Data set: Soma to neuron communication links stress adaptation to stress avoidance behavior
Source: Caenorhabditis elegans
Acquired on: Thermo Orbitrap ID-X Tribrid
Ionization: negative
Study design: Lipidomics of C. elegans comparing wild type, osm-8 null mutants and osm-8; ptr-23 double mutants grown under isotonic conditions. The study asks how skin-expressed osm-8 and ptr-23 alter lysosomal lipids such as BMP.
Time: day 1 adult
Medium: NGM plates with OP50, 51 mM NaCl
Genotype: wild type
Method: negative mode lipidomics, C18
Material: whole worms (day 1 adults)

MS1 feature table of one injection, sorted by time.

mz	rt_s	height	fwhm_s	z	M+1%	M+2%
257.8190	37	3.2e5	3	-	-	-
255.8219	37	3.2e5	3	-	-	-
433.1169	38	2.7e5	7	-	-	-
282.0844	38	1.4e5	10	-	-	-
314.0800	38	9.9e4	7	-	-	-
453.1069	38	9.5e4	5	-	-	-
333.1110	38	7.9e4	7	-	-	-
263.9497	38	5.2e4	5	-	-	-
355.1097	39	3.6e5	8	1	19	46
353.0134	39	3.2e5	5	-	-	-
473.2828	39	3.1e5	7	1	32	-
274.0390	39	3.0e5	5	-	-	-
265.1480	39	2.6e5	7	-	-	-
477.1513	39	1.7e5	7	1	37	-
317.1394	39	1.4e5	7	-	-	-
436.2469	39	1.2e5	7	-	-	-
278.9948	39	1.0e5	5	-	-	-
460.1361	39	8.5e4	5	-	-	-
332.0589	39	8.2e4	7	-	-	-
349.1056	39	7.4e4	7	-	-	-
404.1042	39	7.0e4	5	-	-	-
380.0322	39	6.9e4	5	-	-	-
323.0902	39	6.1e4	9	-	-	-
340.2936	39	5.8e4	11	-	-	-
354.0124	39	5.7e4	5	-	-	-
393.1684	39	5.6e4	7	-	-	-
425.1580	39	5.1e4	9	-	-	-
450.2626	39	5.1e4	5	-	-	-
365.1006	39	5.1e4	5	-	-	-
323.1266	39	4.6e4	7	-	-	-
315.1005	39	4.4e4	5	-	-	-
382.1287	41	1.9e5	7	-	-	-
355.0104	41	1.4e5	5	-	-	-
365.1371	41	8.7e4	9	-	-	-
275.0692	41	8.7e4	7	-	-	-
263.0691	41	8.4e4	5	-	-	-
335.1267	41	7.0e4	5	-	-	-
309.1110	41	5.9e4	7	-	-	-
323.1497	41	4.9e4	28	-	-	-
351.1213	42	1.0e5	9	-	-	-
